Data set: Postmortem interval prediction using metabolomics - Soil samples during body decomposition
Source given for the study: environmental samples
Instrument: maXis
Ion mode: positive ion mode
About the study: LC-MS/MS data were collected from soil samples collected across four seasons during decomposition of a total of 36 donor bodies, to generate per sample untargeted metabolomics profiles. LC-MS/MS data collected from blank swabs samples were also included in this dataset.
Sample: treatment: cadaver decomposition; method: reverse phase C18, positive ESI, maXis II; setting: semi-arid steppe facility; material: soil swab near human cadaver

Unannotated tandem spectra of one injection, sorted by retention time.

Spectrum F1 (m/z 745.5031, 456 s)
745.5024 = 100%; 743.4514 = 4%; 742.6720 = 3%; 742.4984 = 3%; 622.3867 = 3%; 584.4717 = 3%; 583.3655 = 3%; 567.3300 = 3%; 566.3998 = 3%; 489.2202 = 3%; 461.3354 = 3%; 411.3633 = 5%; 407.2726 = 4%; 387.3076 = 3%; 369.3310 = 3%; 355.2092 = 3%; 348.2431 = 3%; 340.1461 = 3%; 338.1244 = 3%; 311.1750 = 3%; 310.2860 = 4%; 305.1407 = 3%; 304.1460 = 3%; 265.2449 = 3%; 184.0383 = 3%; 176.1262 = 3%; 159.1178 = 5%; 117.0872 = 4%

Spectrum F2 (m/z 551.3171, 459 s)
551.3114 = 100%; 549.4495 = 6%; 549.4077 = 3%; 549.3674 = 5%; 549.3096 = 8%; 549.2758 = 6%; 548.3559 = 3%; 531.4171 = 3%; 507.3213 = 4%; 495.2448 = 4%; 495.1939 = 3%; 477.2247 = 5%; 451.2163 = 4%; 440.1823 = 3%; 435.1940 = 4%; 381.3031 = 3%; 372.1084 = 3%; 371.1060 = 4%; 350.2699 = 4%; 339.2696 = 4%; 338.1127 = 9%; 286.0153 = 5%; 258.1754 = 4%; 245.1508 = 4%; 238.1023 = 3%; 193.9953 = 4%; 172.1062 = 3%; 101.0583 = 7%

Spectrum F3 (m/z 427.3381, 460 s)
427.3370 = 100%; 425.3442 = 5%; 425.3060 = 9%; 425.2604 = 5%; 412.3548 = 5%; 411.2469 = 6%; 408.3395 = 7%; 407.3517 = 12%; 392.3373 = 7%; 386.2337 = 6%; 367.3046 = 6%; 319.2815 = 5%; 311.2805 = 9%; 295.2490 = 5%; 291.2290 = 6%; 265.2512 = 9%; 237.1699 = 7%; 229.1227 = 5%; 207.1537 = 6%; 191.1789 = 5%; 191.1268 = 7%; 189.1734 = 7%; 188.1503 = 5%; 175.1555 = 6%; 139.1092 = 6%; 127.1103 = 8%; 123.0157 = 8%; 97.0457 = 5%

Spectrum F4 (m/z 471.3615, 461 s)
471.3572 = 100%; 469.3042 = 30%; 469.1366 = 14%; 468.3787 = 18%; 455.2631 = 14%; 454.3212 = 32%; 453.3477 = 23%; 451.3877 = 16%; 439.2108 = 16%; 423.3357 = 35%; 391.2789 = 16%; 368.3475 = 16%; 328.3001 = 17%; 301.2066 = 17%; 267.1523 = 17%; 252.8252 = 15%; 251.2377 = 15%; 245.1449 = 29%; 216.1485 = 18%; 215.1683 = 16%; 211.0798 = 24%; 207.1342 = 14%; 188.1577 = 23%; 174.0958 = 18%; 161.1460 = 15%; 150.0671 = 14%; 137.0229 = 17%; 107.0796 = 15%

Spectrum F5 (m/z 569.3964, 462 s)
569.4011 = 100%; 567.3107 = 11%; 548.5233 = 5%; 533.4338 = 4%; 531.5071 = 6%; 491.3325 = 3%; 451.2572 = 3%; 416.8556 = 4%; 398.3571 = 3%; 383.1746 = 4%; 363.1696 = 3%; 353.1902 = 3%; 284.2241 = 3%; 283.2540 = 6%; 271.1956 = 4%; 271.1477 = 3%; 267.2598 = 8%; 266.2563 = 8%; 265.2545 = 14%; 263.1276 = 3%; 257.1346 = 5%; 227.1363 = 3%; 189.1437 = 3%; 178.1633 = 4%; 140.0680 = 4%; 138.1350 = 5%; 125.0970 = 4%; 109.0984 = 3%

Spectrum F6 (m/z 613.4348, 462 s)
613.4266 = 100%; 611.4785 = 8%; 611.4205 = 8%; 610.4819 = 5%; 574.3661 = 5%; 427.3366 = 8%; 425.2205 = 6%; 410.3085 = 6%; 407.3651 = 6%; 407.3259 = 5%; 355.1915 = 5%; 337.1054 = 5%; 328.2339 = 5%; 327.2296 = 5%; 324.1611 = 5%; 323.2240 = 7%; 315.1319 = 5%; 313.2490 = 5%; 310.2835 = 5%; 295.1890 = 5%; 277.2184 = 6%; 257.1700 = 8%; 235.0844 = 5%; 233.0717 = 8%; 225.0013 = 6%; 214.0851 = 7%; 183.1010 = 7%; 109.1029 = 5%

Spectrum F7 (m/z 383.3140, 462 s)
383.3155 = 100%; 381.3322 = 26%; 381.2736 = 11%; 381.2088 = 8%; 381.1760 = 9%; 381.1123 = 16%; 366.3676 = 11%; 366.2857 = 8%; 365.2560 = 12%; 363.2545 = 6%; 349.2949 = 8%; 342.1862 = 6%; 307.2844 = 6%; 297.1721 = 10%; 285.2291 = 7%; 262.2617 = 14%; 252.1723 = 14%; 243.1746 = 7%; 239.2205 = 10%; 227.1748 = 8%; 215.1794 = 12%; 204.0013 = 8%; 159.1200 = 11%; 147.1226 = 11%; 125.0656 = 11%; 97.0604 = 14%; 84.0921 = 11%; 82.9417 = 11%

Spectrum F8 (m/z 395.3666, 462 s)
393.2740 = 28%; 379.3215 = 60%; 379.2949 = 46%; 377.3261 = 42%; 377.2543 = 33%; 376.3289 = 41%; 327.3006 = 35%; 319.2787 = 46%; 297.1418 = 58%; 261.2442 = 59%; 253.2559 = 44%; 245.2213 = 42%; 241.1781 = 55%; 234.2160 = 42%; 215.1716 = 31%; 207.1717 = 40%; 197.1351 = 42%; 183.1759 = 46%; 173.0956 = 37%; 164.1286 = 34%; 159.1086 = 100%; 157.0774 = 56%; 147.1142 = 32%; 133.1044 = 76%; 121.0998 = 71%; 117.0683 = 75%; 109.1025 = 60%; 80.9477 = 47%

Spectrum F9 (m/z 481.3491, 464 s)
481.3502 = 100%; 479.3429 = 15%; 479.3047 = 6%; 465.3578 = 4%; 464.2483 = 4%; 463.3763 = 4%; 460.3371 = 3%; 429.2381 = 4%; 428.3368 = 5%; 427.2089 = 5%; 420.9298 = 10%; 415.2485 = 4%; 385.2570 = 4%; 367.1285 = 5%; 355.2800 = 6%; 351.2264 = 5%; 341.3017 = 4%; 286.1752 = 9%; 277.1608 = 4%; 241.1064 = 4%; 227.1266 = 8%; 199.0962 = 3%; 189.1147 = 5%; 175.1074 = 6%; 153.1090 = 6%; 125.0573 = 5%; 123.1104 = 6%; 95.0867 = 5%

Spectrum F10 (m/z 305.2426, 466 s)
305.2382 = 100%; 303.1867 = 4%; 201.1520 = 11%

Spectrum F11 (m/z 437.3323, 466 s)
437.3356 = 100%; 435.3535 = 17%; 435.2807 = 17%; 421.3472 = 17%; 419.3187 = 18%; 365.3208 = 16%; 329.2544 = 17%; 324.2785 = 28%; 313.2652 = 32%; 312.2775 = 22%; 311.2703 = 16%; 279.2302 = 16%; 271.0329 = 16%; 249.1837 = 19%; 248.0246 = 21%; 245.1938 = 18%; 229.1991 = 16%; 227.1701 = 19%; 185.1343 = 21%; 177.0435 = 19%; 173.1277 = 17%; 171.1239 = 16%; 161.1287 = 17%; 159.1164 = 31%; 152.1491 = 16%; 133.0672 = 21%; 107.0749 = 22%; 98.0491 = 16%

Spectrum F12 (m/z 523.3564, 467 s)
523.3517 = 100%; 521.3755 = 14%; 521.3449 = 13%; 521.2888 = 10%; 520.4048 = 10%; 506.4695 = 8%; 485.3382 = 9%; 481.3550 = 14%; 479.3657 = 11%; 463.3450 = 14%; 463.2101 = 10%; 460.3228 = 8%; 447.3276 = 11%; 443.3851 = 7%; 424.2670 = 9%; 381.2152 = 8%; 365.1212 = 16%; 355.2714 = 11%; 323.1626 = 12%; 297.2574 = 12%; 278.1732 = 9%; 267.0442 = 9%; 264.1194 = 8%; 249.1460 = 14%; 245.1396 = 10%; 241.1145 = 9%; 227.0658 = 11%; 169.1253 = 17%

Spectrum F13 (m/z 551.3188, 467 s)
549.4333 = 21%; 549.3948 = 19%; 549.3495 = 100%; 548.3208 = 21%; 495.2451 = 23%; 477.2478 = 27%; 475.2319 = 19%; 459.3405 = 22%; 452.2595 = 19%; 451.2646 = 27%; 450.2598 = 22%; 449.2444 = 24%; 441.3049 = 22%; 375.0864 = 22%; 365.3275 = 21%; 355.0369 = 19%; 340.0122 = 27%; 339.2860 = 22%; 337.1014 = 57%; 274.0197 = 22%; 251.1578 = 31%; 233.0790 = 19%; 229.1093 = 30%; 211.1295 = 26%; 189.1015 = 22%; 175.1181 = 23%; 147.0784 = 35%; 144.0911 = 18%

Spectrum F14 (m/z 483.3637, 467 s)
483.3663 = 100%; 481.4636 = 9%; 481.3440 = 31%; 481.2379 = 9%; 465.3840 = 10%; 416.3124 = 8%; 324.2896 = 13%; 319.2269 = 9%; 306.2444 = 10%; 305.1783 = 11%; 291.2179 = 10%; 289.1583 = 9%; 287.1988 = 12%; 273.2041 = 12%; 271.2688 = 10%; 227.1340 = 22%; 221.2232 = 10%; 191.1812 = 10%; 189.1118 = 12%; 169.0914 = 15%; 165.0963 = 15%; 165.0818 = 8%; 159.0661 = 10%; 111.0470 = 12%; 105.0721 = 14%; 95.0844 = 15%; 95.0146 = 8%; 89.0630 = 14%

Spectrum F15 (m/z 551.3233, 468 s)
551.3217 = 100%; 549.4526 = 4%; 549.3760 = 5%; 549.3057 = 4%; 495.2445 = 5%; 477.2265 = 5%; 451.2672 = 14%; 449.2579 = 5%; 439.1628 = 5%; 421.1428 = 4%; 339.1128 = 10%; 338.2054 = 4%; 338.1118 = 6%; 323.2223 = 4%; 319.3232 = 4%; 305.2005 = 5%; 283.1976 = 5%; 266.1026 = 4%; 262.0846 = 4%; 251.1176 = 4%; 247.0924 = 4%; 244.2258 = 6%; 239.1588 = 4%; 229.1917 = 5%; 195.1066 = 5%; 179.1833 = 6%; 154.0770 = 6%; 89.0535 = 5%

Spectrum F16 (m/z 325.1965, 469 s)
325.1970 = 100%; 323.2420 = 6%; 309.2830 = 8%; 297.7900 = 10%; 284.2489 = 11%; 280.2247 = 11%; 269.1320 = 10%; 268.2967 = 8%; 267.2714 = 8%; 260.9589 = 18%; 253.1523 = 14%; 213.1239 = 15%; 199.1777 = 11%; 175.1179 = 13%; 133.0957 = 12%

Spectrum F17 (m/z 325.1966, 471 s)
325.1967 = 100%; 323.2296 = 8%; 323.1801 = 9%; 310.3648 = 14%; 308.1481 = 6%; 291.2720 = 6%; 290.2321 = 2%; 265.2560 = 7%; 253.8120 = 3%; 248.2266 = 8%; 247.2471 = 8%; 237.2100 = 4%; 231.9918 = 6%; 227.0850 = 6%; 226.1993 = 7%; 225.1384 = 7%; 199.1368 = 9%; 181.1647 = 7%; 181.1327 = 9%; 111.1200 = 10%; 96.0762 = 7%

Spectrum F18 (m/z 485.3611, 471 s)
483.3907 = 55%; 483.3483 = 98%; 483.2825 = 48%; 453.2885 = 57%; 452.3603 = 40%; 445.2756 = 70%; 443.3006 = 89%; 412.3593 = 51%; 381.3028 = 61%; 349.7833 = 27%; 339.1628 = 76%; 311.2301 = 60%; 303.3199 = 82%; 281.0559 = 33%; 280.9659 = 25%; 280.1905 = 39%; 280.1145 = 18%; 278.9510 = 52%; 261.1888 = 60%; 243.1227 = 45%; 227.1138 = 61%; 211.1381 = 94%; 183.0912 = 37%; 155.1845 = 89%; 139.1116 = 94%; 109.0868 = 100%

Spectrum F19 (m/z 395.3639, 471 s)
395.3658 = 100%; 393.1927 = 7%; 377.3136 = 13%; 337.1047 = 12%; 329.3240 = 8%; 311.2819 = 8%; 297.2653 = 9%; 296.1530 = 8%; 261.2719 = 7%; 259.1463 = 9%; 255.2140 = 19%; 239.1839 = 6%; 227.1592 = 7%; 213.1576 = 9%; 202.1850 = 7%; 191.1708 = 10%; 189.1599 = 11%; 187.1409 = 8%; 180.1767 = 8%; 177.1706 = 7%; 177.1338 = 8%; 159.1149 = 15%; 149.1269 = 10%; 147.1192 = 8%; 131.0837 = 8%; 105.0671 = 9%; 95.0429 = 10%; 81.0730 = 7%

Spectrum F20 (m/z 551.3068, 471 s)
551.3108 = 100%; 549.3770 = 51%; 549.3145 = 33%; 548.4279 = 20%; 536.4553 = 13%; 536.3794 = 17%; 533.4167 = 27%; 511.8020 = 11%; 451.2451 = 17%; 421.3435 = 16%; 421.1908 = 12%; 399.3212 = 11%; 399.2196 = 12%; 395.1988 = 21%; 387.1124 = 13%; 379.1821 = 18%; 349.2193 = 13%; 339.1035 = 17%; 297.1985 = 24%; 277.1837 = 27%; 275.1990 = 19%; 268.1533 = 15%; 264.2557 = 16%; 215.9765 = 11%; 208.1316 = 21%; 196.1257 = 24%; 163.1386 = 20%; 111.0856 = 16%

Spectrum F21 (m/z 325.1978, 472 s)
325.2016 = 100%; 323.2718 = 6%; 323.2278 = 7%; 307.1386 = 15%; 283.2624 = 9%; 266.2377 = 14%; 265.2740 = 16%; 212.9819 = 16%; 163.1466 = 13%; 111.1187 = 9%

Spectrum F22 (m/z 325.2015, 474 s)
325.2027 = 100%; 323.2108 = 13%; 293.2859 = 12%; 284.2745 = 10%; 267.2766 = 12%; 265.2531 = 8%; 251.2411 = 8%; 214.1999 = 8%; 133.1008 = 15%; 111.1134 = 14%

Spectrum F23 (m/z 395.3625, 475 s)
395.3583 = 100%; 393.3484 = 31%; 393.3108 = 15%; 376.3262 = 15%; 375.2611 = 15%; 367.2372 = 19%; 362.1955 = 14%; 340.9142 = 14%; 316.0881 = 15%; 309.1611 = 20%; 295.1311 = 17%; 273.2519 = 17%; 241.1950 = 21%; 215.1787 = 15%; 215.1591 = 14%; 201.1572 = 31%; 199.0781 = 15%; 189.1632 = 14%; 159.1192 = 27%; 157.1063 = 16%; 151.1582 = 16%; 145.1026 = 17%; 145.0811 = 19%; 133.1024 = 19%; 123.1164 = 29%; 105.0326 = 24%; 97.1033 = 27%; 95.0887 = 21%

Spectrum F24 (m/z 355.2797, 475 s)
355.2805 = 100%; 353.2907 = 16%; 353.1737 = 9%; 353.0433 = 11%; 351.3109 = 7%; 337.3044 = 5%; 337.2429 = 12%; 337.1857 = 11%; 335.3395 = 12%; 331.3086 = 22%; 323.2164 = 15%; 313.2738 = 16%; 296.2380 = 7%; 275.2462 = 6%; 269.2158 = 8%; 266.2635 = 7%; 197.0916 = 9%; 191.1648 = 4%; 175.1412 = 8%; 131.0747 = 11%; 127.1108 = 13%; 113.0966 = 11%; 113.0756 = 14%

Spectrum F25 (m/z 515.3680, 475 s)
515.3730 = 100%; 513.4272 = 35%; 513.3921 = 23%; 513.3359 = 28%; 512.4352 = 74%; 512.3713 = 14%; 497.3839 = 15%; 438.3319 = 15%; 395.3260 = 21%; 380.3543 = 17%; 353.2757 = 14%; 324.3366 = 14%; 283.2557 = 14%; 279.2178 = 14%; 262.2159 = 20%; 256.2021 = 14%; 249.1154 = 17%; 234.1438 = 17%; 233.0854 = 17%; 203.1582 = 16%; 203.1191 = 13%; 191.1719 = 17%; 191.1387 = 23%; 187.1424 = 33%; 179.1872 = 12%; 170.0791 = 14%; 157.0357 = 13%; 156.0948 = 13%

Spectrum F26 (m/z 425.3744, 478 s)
425.3712 = 100%; 423.3673 = 98%; 423.3139 = 36%; 423.2496 = 62%; 409.3041 = 38%; 407.3718 = 38%; 405.3779 = 34%; 391.3253 = 32%; 373.2952 = 31%; 373.2004 = 32%; 337.2608 = 32%; 311.1222 = 31%; 303.2550 = 52%; 293.1194 = 40%; 281.2032 = 31%; 259.1765 = 31%; 231.2215 = 39%; 205.1997 = 61%; 193.0982 = 55%; 191.1816 = 83%; 190.1645 = 39%; 180.9841 = 56%; 177.1595 = 58%; 175.1530 = 39%; 173.1382 = 34%; 133.1069 = 41%; 124.1213 = 47%; 107.0835 = 31%

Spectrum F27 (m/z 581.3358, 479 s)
581.3296 = 100%; 579.4236 = 11%; 579.3687 = 14%; 579.3342 = 34%; 578.4052 = 10%; 578.3337 = 18%; 525.2377 = 13%; 467.2135 = 12%; 453.1683 = 11%; 445.3039 = 11%; 425.1990 = 10%; 421.2655 = 12%; 419.3892 = 16%; 369.2491 = 14%; 333.1194 = 10%; 327.2069 = 14%; 325.1654 = 10%; 311.2133 = 11%; 305.1227 = 11%; 263.1243 = 10%; 262.2017 = 11%; 236.0017 = 10%; 215.1804 = 13%; 205.1311 = 10%; 177.1003 = 10%; 132.9821 = 17%; 117.0723 = 12%; 89.0633 = 13%

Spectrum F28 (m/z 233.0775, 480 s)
233.0777 = 100%; 179.1024 = 2%; 177.1684 = 3%; 173.0902 = 3%

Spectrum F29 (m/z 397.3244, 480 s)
395.3607 = 100%; 395.3111 = 23%; 353.3277 = 18%; 337.1329 = 21%; 337.0456 = 20%; 331.1990 = 19%; 324.2335 = 31%; 314.2285 = 7%; 310.2594 = 24%; 279.1669 = 24%; 277.0739 = 29%; 239.1762 = 28%; 221.0469 = 8%; 213.1558 = 21%; 193.1608 = 32%; 177.1010 = 14%; 175.1422 = 22%; 159.1208 = 54%; 97.1008 = 24%

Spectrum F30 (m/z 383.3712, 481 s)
383.3761 = 100%; 381.3458 = 32%; 381.2840 = 21%; 381.2052 = 18%; 381.1295 = 24%; 364.3074 = 19%; 338.3163 = 21%; 338.1168 = 20%; 273.2661 = 23%; 271.2345 = 31%; 271.1748 = 23%; 267.1805 = 31%; 249.2386 = 23%; 237.2381 = 5%; 235.1053 = 32%; 221.2244 = 10%; 217.2012 = 17%; 203.1796 = 21%; 201.1538 = 20%; 189.1716 = 24%; 175.1506 = 18%; 175.1177 = 22%; 171.1049 = 26%; 121.1033 = 31%; 120.0867 = 13%; 109.0971 = 24%; 107.0758 = 25%; 102.0936 = 15%

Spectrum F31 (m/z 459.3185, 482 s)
459.3204 = 100%; 457.4002 = 2%; 457.3621 = 2%; 457.3038 = 2%; 444.3015 = 1%; 444.2143 = 1%; 442.3011 = 1%; 429.2733 = 1%; 424.2046 = 1%; 420.7376 = 2%; 413.3412 = 1%; 413.2581 = 1%; 385.2265 = 1%; 364.2901 = 1%; 352.3121 = 2%; 347.1752 = 2%; 331.2669 = 1%; 313.2178 = 2%; 303.2313 = 1%; 251.2726 = 1%; 249.1801 = 3%; 229.1846 = 2%; 215.0174 = 2%; 206.1311 = 2%; 187.1493 = 1%; 175.1487 = 1%; 175.0824 = 2%; 97.1026 = 2%

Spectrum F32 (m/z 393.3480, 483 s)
393.3471 = 100%; 391.3085 = 9%; 377.3320 = 13%; 377.2417 = 9%; 309.2592 = 12%; 300.2669 = 9%; 281.2253 = 8%; 255.2064 = 9%; 255.1751 = 10%; 241.1947 = 10%; 231.1026 = 9%; 229.1998 = 12%; 213.1684 = 15%; 203.1791 = 8%; 191.1732 = 12%; 187.1487 = 20%; 175.1382 = 13%; 173.1305 = 10%; 163.1537 = 11%; 157.1024 = 19%; 148.1051 = 11%; 133.0969 = 11%; 125.1307 = 11%; 123.1219 = 14%; 109.1062 = 12%; 109.0166 = 9%; 105.0767 = 12%; 91.0523 = 12%

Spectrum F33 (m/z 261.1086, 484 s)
261.1124 = 100%; 215.0745 = 6%

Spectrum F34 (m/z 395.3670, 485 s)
395.3706 = 100%; 393.3856 = 10%; 393.3420 = 42%; 393.2736 = 13%; 377.3461 = 8%; 328.3112 = 7%; 312.2721 = 9%; 295.2458 = 7%; 268.2209 = 10%; 255.2229 = 19%; 247.2569 = 11%; 200.1523 = 10%; 197.1273 = 9%; 195.1107 = 9%; 187.1307 = 10%; 175.1499 = 7%; 173.1293 = 9%; 172.1239 = 7%; 170.0950 = 13%; 161.1376 = 9%; 161.0799 = 10%; 159.1195 = 14%; 157.1067 = 8%; 155.0879 = 8%; 146.1083 = 7%; 145.1038 = 28%; 111.1189 = 7%; 95.0481 = 16%

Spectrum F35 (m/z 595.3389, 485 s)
595.3454 = 100%; 593.4531 = 9%; 593.3802 = 10%; 593.3306 = 6%; 593.2834 = 4%; 561.3669 = 6%; 551.3417 = 4%; 539.3010 = 7%; 522.2292 = 4%; 469.3466 = 5%; 437.3414 = 4%; 383.3549 = 6%; 376.3264 = 4%; 355.1857 = 4%; 297.2013 = 5%; 295.2242 = 6%; 287.1471 = 4%; 269.2260 = 5%; 265.1846 = 7%; 255.2581 = 8%; 233.1594 = 4%; 170.1248 = 7%; 153.1154 = 8%; 153.0401 = 4%; 127.1096 = 6%; 125.1003 = 6%; 122.1067 = 6%; 99.0422 = 6%

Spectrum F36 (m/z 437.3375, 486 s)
437.3427 = 100%; 435.3548 = 7%; 435.2956 = 4%; 421.3673 = 7%; 401.3474 = 4%; 378.3152 = 4%; 314.2310 = 5%; 313.2378 = 4%; 305.2273 = 6%; 282.1939 = 4%; 281.2634 = 5%; 259.2028 = 12%; 249.2664 = 5%; 247.1550 = 3%; 240.1025 = 4%; 233.1896 = 4%; 224.1470 = 4%; 223.1526 = 5%; 215.1405 = 4%; 213.1190 = 5%; 205.2032 = 4%; 201.1544 = 6%; 177.0825 = 3%; 173.0993 = 5%; 163.1503 = 7%; 143.0729 = 4%; 141.1246 = 4%; 99.0396 = 5%

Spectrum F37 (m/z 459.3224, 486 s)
459.3219 = 100%; 457.3582 = 35%; 441.4191 = 7%; 441.2194 = 7%; 440.3955 = 6%; 439.3558 = 30%; 412.3500 = 6%; 411.3739 = 10%; 411.3495 = 13%; 405.2241 = 8%; 340.3103 = 8%; 311.2567 = 7%; 279.2013 = 6%; 273.2466 = 7%; 259.1682 = 6%; 255.2131 = 7%; 245.1954 = 8%; 243.2006 = 9%; 241.1924 = 7%; 239.1854 = 9%; 233.2243 = 6%; 231.1637 = 8%; 217.1973 = 7%; 215.1619 = 7%; 201.0751 = 8%; 199.1568 = 8%; 175.0668 = 6%; 157.0940 = 6%

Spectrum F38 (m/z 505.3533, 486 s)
505.3530 = 100%; 503.3577 = 11%; 503.3173 = 5%; 500.2012 = 6%; 489.4059 = 8%; 482.3539 = 13%; 482.2060 = 11%; 481.3789 = 9%; 465.3718 = 10%; 464.3527 = 8%; 464.2345 = 7%; 463.3304 = 16%; 443.3463 = 6%; 442.2621 = 10%; 432.3249 = 10%; 423.3580 = 5%; 403.3519 = 7%; 373.2722 = 4%; 361.2829 = 7%; 357.2092 = 7%; 335.3398 = 8%; 291.2219 = 4%; 249.1115 = 6%; 238.1588 = 10%; 225.0968 = 7%; 198.1142 = 13%; 175.1463 = 9%; 135.1165 = 12%

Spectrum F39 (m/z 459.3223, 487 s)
459.3289 = 100%; 457.3680 = 76%; 457.3303 = 55%; 456.3338 = 17%; 444.2920 = 15%; 443.3443 = 16%; 441.3124 = 28%; 440.3995 = 18%; 440.3505 = 17%; 440.3215 = 21%; 439.3629 = 16%; 425.3183 = 18%; 423.3616 = 17%; 411.3640 = 25%; 403.4043 = 15%; 399.3216 = 16%; 385.2837 = 15%; 337.3159 = 15%; 327.2311 = 15%; 311.1593 = 17%; 301.1772 = 16%; 269.2243 = 15%; 263.1996 = 21%; 217.1628 = 23%; 185.1131 = 14%; 175.1502 = 16%; 161.1342 = 14%; 160.1043 = 21%

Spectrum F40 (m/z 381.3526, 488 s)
289.2956 = 29%; 276.2704 = 33%; 241.1944 = 38%; 227.1733 = 32%; 213.1653 = 33%; 199.1470 = 38%; 189.1594 = 29%; 187.1402 = 43%; 185.1334 = 35%; 173.1302 = 100%; 161.1322 = 29%; 160.1071 = 51%; 159.1145 = 92%; 149.1284 = 36%; 147.1175 = 35%; 145.1019 = 64%; 143.0832 = 28%; 139.1417 = 37%; 134.1027 = 31%; 133.1025 = 32%; 125.1248 = 38%; 111.1103 = 42%; 108.0883 = 31%; 107.0928 = 37%; 105.0672 = 35%; 97.1008 = 92%; 95.0712 = 31%; 93.0655 = 32%

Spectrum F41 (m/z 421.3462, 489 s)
421.3473 = 100%; 419.4062 = 15%; 402.3619 = 21%; 399.1676 = 13%; 385.3299 = 18%; 349.1663 = 18%; 342.3499 = 16%; 323.2616 = 17%; 311.0963 = 15%; 283.2108 = 17%; 269.2147 = 18%; 262.2173 = 13%; 257.2297 = 19%; 246.2179 = 18%; 237.1620 = 17%; 231.2111 = 18%; 229.1973 = 16%; 225.1627 = 12%; 225.0769 = 13%; 211.1427 = 12%; 208.1272 = 25%; 180.9830 = 57%; 177.1625 = 19%; 171.0041 = 13%; 165.1323 = 18%; 149.1326 = 15%; 137.1358 = 16%; 105.0572 = 14%

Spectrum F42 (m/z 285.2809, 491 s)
233.2190 = 47%; 136.1636 = 29%; 132.1100 = 45%; 111.0845 = 100%

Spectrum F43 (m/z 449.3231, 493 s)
449.3218 = 100%; 447.3781 = 6%; 447.3240 = 14%; 447.1990 = 4%; 434.3737 = 6%; 431.3554 = 7%; 411.3486 = 6%; 407.2574 = 6%; 401.3446 = 9%; 393.3658 = 9%; 387.3339 = 7%; 340.3003 = 6%; 287.1730 = 8%; 287.1623 = 6%; 285.2545 = 6%; 275.1453 = 4%; 269.0861 = 5%; 217.1683 = 11%; 211.2119 = 7%; 204.1317 = 7%; 167.0981 = 5%

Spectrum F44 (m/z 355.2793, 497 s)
355.2765 = 100%; 353.3497 = 21%; 353.2630 = 11%; 353.1515 = 12%; 337.3540 = 18%; 337.3213 = 13%; 332.2472 = 9%; 281.2476 = 15%; 235.1315 = 11%; 231.1323 = 4%; 227.1791 = 14%; 193.0025 = 15%; 167.1277 = 11%; 165.1286 = 16%; 155.0873 = 14%; 99.0669 = 20%

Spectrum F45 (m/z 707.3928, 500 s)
707.3852 = 100%; 705.4578 = 14%; 651.3494 = 15%; 578.2672 = 9%; 524.4587 = 8%; 517.3484 = 7%; 447.2834 = 9%; 411.3401 = 9%; 395.2019 = 7%; 366.1472 = 7%; 365.1333 = 25%; 365.0732 = 10%; 291.2174 = 11%; 262.1932 = 7%; 261.1714 = 8%; 240.1351 = 7%; 233.1979 = 7%; 233.1676 = 9%; 215.1588 = 10%; 204.0955 = 8%; 191.1256 = 7%; 189.0744 = 9%; 175.1368 = 29%; 159.1401 = 11%; 159.0932 = 9%; 157.1091 = 14%; 117.0916 = 28%; 115.0743 = 11%

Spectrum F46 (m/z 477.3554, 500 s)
477.3489 = 100%; 475.3799 = 5%; 475.2625 = 3%; 462.3585 = 5%; 455.3611 = 3%; 447.9485 = 7%; 438.3405 = 6%; 436.3177 = 3%; 435.3189 = 4%; 432.9586 = 6%; 421.3515 = 4%; 415.3449 = 5%; 252.1169 = 6%; 251.2464 = 5%; 224.1161 = 7%; 211.1182 = 5%; 199.0928 = 7%; 189.1585 = 6%; 135.0311 = 4%; 123.1124 = 4%

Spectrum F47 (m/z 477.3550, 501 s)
477.3498 = 100%; 475.3632 = 7%; 475.3052 = 10%; 475.2415 = 8%; 474.3497 = 6%; 461.3715 = 4%; 455.3390 = 6%; 443.2892 = 6%; 438.3308 = 3%; 409.3468 = 7%; 305.2171 = 5%; 255.1438 = 4%; 253.2919 = 7%; 214.1108 = 3%; 209.1080 = 5%; 207.1000 = 6%; 195.0925 = 8%; 175.1327 = 11%; 155.1077 = 7%; 137.0998 = 7%

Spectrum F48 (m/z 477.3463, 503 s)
477.3520 = 100%; 475.4092 = 8%; 475.3566 = 32%; 475.2428 = 11%; 474.3476 = 9%; 468.8658 = 7%; 461.3477 = 6%; 439.3549 = 10%; 437.3090 = 8%; 434.3662 = 7%; 419.3367 = 16%; 408.3241 = 3%; 367.2932 = 8%; 338.3368 = 13%; 317.2431 = 10%; 305.2561 = 12%; 279.2265 = 13%; 250.0646 = 6%; 223.0163 = 7%; 189.0567 = 7%; 187.1312 = 9%; 183.1071 = 15%; 178.1230 = 12%; 151.1391 = 20%; 148.0792 = 11%; 127.0701 = 11%; 88.1111 = 12%

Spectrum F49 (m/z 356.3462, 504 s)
356.3482 = 100%; 338.3425 = 15%; 338.3041 = 2%; 321.3141 = 12%; 318.1416 = 3%; 247.2381 = 7%; 245.2177 = 5%; 195.1808 = 4%; 167.1472 = 5%; 123.1128 = 4%; 99.0736 = 6%; 95.0842 = 8%

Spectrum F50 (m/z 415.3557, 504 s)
415.3528 = 45%; 413.3744 = 100%; 413.2639 = 94%; 413.1954 = 12%; 397.3621 = 11%; 396.3690 = 22%; 395.3591 = 73%; 338.3372 = 6%; 301.1284 = 7%; 301.0960 = 5%; 297.2476 = 5%; 255.1974 = 8%; 247.2377 = 7%; 241.1980 = 6%; 241.1714 = 7%; 217.1596 = 5%; 216.1863 = 6%; 213.1555 = 5%; 199.1476 = 9%; 187.1496 = 5%; 177.1239 = 8%; 174.1471 = 5%; 173.1288 = 10%; 161.1279 = 21%; 159.1119 = 13%; 135.1195 = 7%; 95.0873 = 7%; 93.0694 = 7%

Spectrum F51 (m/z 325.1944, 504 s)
323.3155 = 70%; 323.1629 = 26%; 307.1721 = 100%; 203.1433 = 84%; 185.1209 = 33%; 169.1223 = 70%; 168.9878 = 40%; 97.0617 = 91%
